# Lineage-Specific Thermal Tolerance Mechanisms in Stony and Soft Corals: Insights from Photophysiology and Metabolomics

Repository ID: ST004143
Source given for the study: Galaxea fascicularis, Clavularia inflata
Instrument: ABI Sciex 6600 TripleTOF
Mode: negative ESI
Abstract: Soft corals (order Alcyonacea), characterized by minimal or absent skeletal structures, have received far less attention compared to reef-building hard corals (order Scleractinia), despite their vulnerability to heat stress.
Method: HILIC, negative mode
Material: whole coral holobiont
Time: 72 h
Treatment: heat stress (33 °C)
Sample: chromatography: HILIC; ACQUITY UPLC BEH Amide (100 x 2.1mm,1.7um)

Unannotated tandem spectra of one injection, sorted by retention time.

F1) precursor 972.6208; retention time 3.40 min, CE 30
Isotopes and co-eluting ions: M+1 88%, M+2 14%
912.5168; 2.5 / 912.6082; 100.0

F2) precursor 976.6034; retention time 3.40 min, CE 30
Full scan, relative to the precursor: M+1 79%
912.5750; 54.6 / 916.6343; 43.8 / 944.5912; 100.0 / 944.6201; 33.3

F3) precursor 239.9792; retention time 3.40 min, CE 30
61.9863; 27.1 / 71.0114; 29.0 / 116.9386; 62.1 / 155.0009; 100.0

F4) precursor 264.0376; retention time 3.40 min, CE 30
78.0351; 98.9 / 122.0255; 100.0 / 150.0320; 27.1

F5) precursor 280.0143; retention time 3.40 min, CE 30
59.0132; 13.1 / 61.9879; 55.1 / 78.0362; 82.0 / 88.0008; 6.4 / 122.0254; 100.0

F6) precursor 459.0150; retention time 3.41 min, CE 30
301.0257; 52.8 / 317.0049; 100.0

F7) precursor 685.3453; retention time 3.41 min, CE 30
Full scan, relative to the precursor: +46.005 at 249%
397.1414; 65.2 / 415.1380; 100.0

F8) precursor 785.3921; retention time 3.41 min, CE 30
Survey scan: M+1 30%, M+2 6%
253.0900; 15.4 / 327.2352; 41.4 / 397.1316; 100.0 / 397.1554; 13.8 / 415.1467; 96.0 / 725.3411; 18.7 / 725.3848; 42.9

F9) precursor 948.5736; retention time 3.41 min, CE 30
912.6089; 42.8 / 916.5515; 100.0

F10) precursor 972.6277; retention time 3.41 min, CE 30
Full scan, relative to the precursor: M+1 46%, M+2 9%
912.5668; 4.1 / 912.6037; 100.0

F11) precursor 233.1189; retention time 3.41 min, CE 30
108.0210; 28.2 / 151.0214; 100.0

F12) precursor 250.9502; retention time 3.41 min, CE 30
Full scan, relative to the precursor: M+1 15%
61.9862; 5.4 / 61.9934; 26.8 / 109.9327; 39.2 / 150.0094; 16.7 / 150.0188; 100.0

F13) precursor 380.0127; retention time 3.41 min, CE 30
61.9871; 42.7 / 122.0283; 75.0 / 216.9954; 100.0 / 238.0067; 83.8 / 259.9594; 21.9

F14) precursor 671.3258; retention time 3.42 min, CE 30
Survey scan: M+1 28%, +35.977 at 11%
229.1941; 4.8 / 253.0924; 4.6 / 273.1822; 10.4 / 397.1298; 37.6 / 397.1677; 3.1 / 415.1142; 9.0 / 415.1426; 100.0

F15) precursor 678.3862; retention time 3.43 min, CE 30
143.0279; 6.3 / 275.1964; 33.0 / 397.1355; 31.7 / 415.1320; 10.8 / 437.2797; 5.5 / 460.2076; 11.4 / 591.3447; 41.9 / 591.3687; 100.0 / 591.4240; 19.4

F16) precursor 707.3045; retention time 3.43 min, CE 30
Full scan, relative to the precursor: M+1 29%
397.1272; 19.2 / 415.1320; 23.6 / 490.2214; 21.4 / 707.2976; 100.0

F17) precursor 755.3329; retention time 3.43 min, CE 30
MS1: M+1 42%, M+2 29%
275.2014; 3.0 / 397.1421; 11.8 / 415.1397; 6.0 / 419.1008; 2.8 / 437.1148; 3.8 / 673.3275; 9.4 / 695.3093; 100.0 / 695.3645; 9.0 / 695.3933; 6.0 / 695.4559; 2.4

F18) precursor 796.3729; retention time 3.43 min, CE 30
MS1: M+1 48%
122.0258; 100.0 / 397.1334; 52.7 / 397.1565; 19.8 / 415.1506; 20.2 / 673.3324; 68.7 / 676.3490; 43.0 / 695.2930; 17.4 / 796.3777; 28.0

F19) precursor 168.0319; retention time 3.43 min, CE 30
79.9579; 100.0

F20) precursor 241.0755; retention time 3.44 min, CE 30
59.0145; 92.8 / 61.9890; 63.4 / 79.9567; 28.8 / 115.0253; 17.3 / 241.0726; 100.0

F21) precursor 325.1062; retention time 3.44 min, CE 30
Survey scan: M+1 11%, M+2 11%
59.0159; 4.0 / 61.9907; 1.4 / 106.9814; 3.6 / 124.0056; 30.9 / 129.0196; 9.8 / 151.0278; 43.7 / 195.0453; 16.9 / 223.0345; 10.4 / 325.1027; 100.0

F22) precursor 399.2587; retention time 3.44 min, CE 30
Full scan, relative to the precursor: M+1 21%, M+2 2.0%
87.0588; 29.7 / 116.0644; 9.8 / 116.0715; 44.1 / 151.0263; 47.5 / 152.0324; 16.8 / 194.1251; 44.4 / 284.2355; 53.7 / 298.9900; 15.7 / 355.2627; 51.5 / 399.2641; 100.0

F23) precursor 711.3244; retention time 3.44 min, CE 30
253.2130; 7.0 / 397.1350; 100.0 / 415.1342; 9.0 / 415.1499; 9.1 / 651.3098; 2.0 / 651.3575; 23.5 / 673.3234; 3.1 / 711.3216; 9.7

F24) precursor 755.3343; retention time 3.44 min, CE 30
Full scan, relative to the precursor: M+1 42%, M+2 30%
397.1319; 8.2 / 415.1479; 4.4 / 419.1077; 5.3 / 437.1228; 6.3 / 695.2784; 7.9 / 695.3181; 100.0 / 695.3641; 2.3 / 695.3869; 4.5 / 695.4191; 2.3

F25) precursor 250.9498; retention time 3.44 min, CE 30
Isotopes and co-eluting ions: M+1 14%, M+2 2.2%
61.9918; 75.1 / 109.9361; 100.0 / 150.0187; 50.0

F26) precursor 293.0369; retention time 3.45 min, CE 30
61.9883; 9.5 / 68.9963; 2.2 / 108.0172; 27.9 / 112.9853; 5.7 / 135.0294; 9.4 / 151.0248; 100.0 / 189.0297; 3.7 / 221.1547; 16.0

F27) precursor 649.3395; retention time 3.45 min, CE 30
179.0541; 19.2 / 251.1936; 34.1 / 397.1245; 100.0 / 397.1428; 85.7 / 415.1393; 73.0

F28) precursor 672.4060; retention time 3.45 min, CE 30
188.0565; 11.2 / 190.0750; 12.5 / 262.0914; 88.4 / 273.1855; 12.7 / 397.1368; 14.3 / 409.3062; 10.2 / 415.1460; 29.2 / 416.1447; 21.5 / 654.3780; 11.0 / 672.4088; 100.0

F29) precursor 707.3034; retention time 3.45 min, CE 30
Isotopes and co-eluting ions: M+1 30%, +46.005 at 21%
397.1291; 28.1 / 415.1493; 33.5 / 620.3911; 11.7 / 647.3253; 23.9 / 707.3004; 100.0

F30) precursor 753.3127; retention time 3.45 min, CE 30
437.1078; 100.0 / 693.2881; 25.8

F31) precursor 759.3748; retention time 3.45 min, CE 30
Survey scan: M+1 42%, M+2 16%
301.2131; 24.0 / 397.1341; 100.0 / 415.1445; 35.1 / 699.3588; 35.1

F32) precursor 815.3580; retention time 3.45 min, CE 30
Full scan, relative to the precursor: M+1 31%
141.0182; 6.8 / 357.2138; 10.9 / 397.1276; 13.1 / 673.3526; 8.5 / 695.3211; 100.0 / 695.3430; 20.6 / 755.3529; 4.5

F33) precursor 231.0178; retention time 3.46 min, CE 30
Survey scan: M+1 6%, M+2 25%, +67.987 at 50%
59.0170; 9.8 / 96.9594; 100.0 / 151.0358; 39.0 / 151.0637; 42.9 / 231.0180; 62.7

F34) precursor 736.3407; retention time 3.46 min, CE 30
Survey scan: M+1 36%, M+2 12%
61.9891; 100.0 / 277.2192; 3.7 / 397.1318; 6.8 / 398.1433; 15.3 / 399.1460; 10.2 / 400.1403; 8.3 / 416.1373; 2.2 / 417.1532; 3.5 / 418.1383; 3.0 / 676.3490; 9.8

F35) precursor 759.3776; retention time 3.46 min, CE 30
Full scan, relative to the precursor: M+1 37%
235.0888; 4.5 / 287.0753; 2.6 / 301.2166; 25.2 / 305.0883; 8.1 / 397.1339; 100.0 / 415.1454; 24.6 / 699.3046; 3.1 / 699.3290; 4.1 / 699.3466; 9.2 / 699.3705; 3.6

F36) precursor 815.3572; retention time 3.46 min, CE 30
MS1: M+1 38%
141.0166; 16.3 / 357.2067; 8.7 / 397.1189; 18.3 / 437.1179; 8.5 / 673.3436; 7.9 / 693.0897; 18.8 / 695.3188; 100.0 / 755.3230; 8.4

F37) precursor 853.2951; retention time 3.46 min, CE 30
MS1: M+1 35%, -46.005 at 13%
733.3374; 17.0 / 793.3047; 100.0

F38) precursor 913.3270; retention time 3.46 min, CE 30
793.2714; 48.2 / 793.2955; 96.5 / 853.3064; 100.0 / 853.3394; 66.7

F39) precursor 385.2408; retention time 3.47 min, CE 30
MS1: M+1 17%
59.0142; 100.0 / 88.0389; 23.3 / 129.1033; 14.1 / 130.0849; 28.3

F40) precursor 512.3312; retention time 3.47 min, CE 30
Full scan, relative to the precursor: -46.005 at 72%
78.9622; 2.2 / 140.0040; 4.4 / 140.0118; 2.2 / 148.0080; 3.0 / 438.2826; 5.1 / 512.3331; 100.0

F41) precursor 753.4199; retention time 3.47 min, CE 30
437.1018; 14.6 / 437.1223; 9.4 / 693.2808; 7.9 / 753.4277; 100.0

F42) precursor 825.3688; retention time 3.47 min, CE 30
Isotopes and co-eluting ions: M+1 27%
151.0237; 100.0 / 738.5300; 12.4 / 751.5377; 4.2

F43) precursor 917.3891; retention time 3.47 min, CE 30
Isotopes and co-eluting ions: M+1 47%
216.0333; 11.5 / 243.0471; 100.0 / 737.3159; 14.2 / 857.2985; 7.7

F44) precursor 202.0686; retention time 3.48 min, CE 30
59.0150; 100.0 / 59.8340; 2.3 / 60.0186; 7.3 / 61.9913; 9.2

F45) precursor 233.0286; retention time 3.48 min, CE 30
80.9147; 33.8 / 99.0069; 37.4 / 133.0117; 43.3 / 151.0251; 100.0 / 154.9497; 15.6

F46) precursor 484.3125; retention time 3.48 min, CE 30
484.3160; 100.0

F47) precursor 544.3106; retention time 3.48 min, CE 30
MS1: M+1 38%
61.9904; 21.4 / 267.2029; 19.8 / 293.1782; 46.6 / 293.1898; 10.4 / 311.1785; 42.7 / 485.2332; 100.0

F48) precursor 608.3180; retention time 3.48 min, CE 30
309.1976; 15.2 / 534.2532; 20.0 / 534.2937; 100.0 / 548.3112; 20.3

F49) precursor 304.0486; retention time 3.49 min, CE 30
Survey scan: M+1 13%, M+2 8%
79.9580; 7.6 / 135.0447; 100.0 / 150.0567; 7.0 / 151.0398; 20.8 / 164.0693; 10.4 / 179.0368; 26.7 / 215.0074; 15.3 / 230.0117; 87.8 / 230.9930; 12.3 / 244.0292; 9.5

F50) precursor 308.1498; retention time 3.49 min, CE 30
61.9901; 100.0

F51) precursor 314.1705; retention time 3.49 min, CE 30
130.0905; 100.0

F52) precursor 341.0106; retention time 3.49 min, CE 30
59.0137; 100.0

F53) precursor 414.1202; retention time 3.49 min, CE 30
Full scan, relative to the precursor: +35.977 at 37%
61.9881; 100.0

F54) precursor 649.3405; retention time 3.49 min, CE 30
89.0256; 16.5 / 251.1968; 20.8 / 251.2113; 51.9 / 397.1280; 100.0 / 397.1508; 26.1 / 415.1505; 44.5 / 649.3438; 22.2

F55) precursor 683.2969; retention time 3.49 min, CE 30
683.3539; 100.0

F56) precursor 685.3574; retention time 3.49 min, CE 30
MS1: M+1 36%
89.0239; 5.3 / 143.0363; 2.7 / 161.0499; 2.8 / 227.2000; 5.1 / 235.0768; 10.3 / 287.1975; 17.1 / 397.1302; 100.0 / 415.1424; 18.2 / 625.3325; 19.6 / 625.3520; 33.6

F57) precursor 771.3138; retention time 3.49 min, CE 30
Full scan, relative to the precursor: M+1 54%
61.9906; 5.4 / 711.2676; 100.0 / 711.3157; 18.2

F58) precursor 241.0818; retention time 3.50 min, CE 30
59.0171; 100.0 / 197.1283; 97.5

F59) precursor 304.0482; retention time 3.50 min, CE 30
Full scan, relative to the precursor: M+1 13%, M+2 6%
61.9911; 7.5 / 79.9567; 6.5 / 135.0450; 82.1 / 164.0679; 5.1 / 179.0345; 39.2 / 215.0001; 20.7 / 230.0139; 100.0 / 230.9953; 32.2 / 244.0234; 16.0 / 245.0367; 6.9

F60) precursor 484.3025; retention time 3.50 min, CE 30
130.0909; 5.8 / 223.1113; 9.1 / 484.2990; 100.0
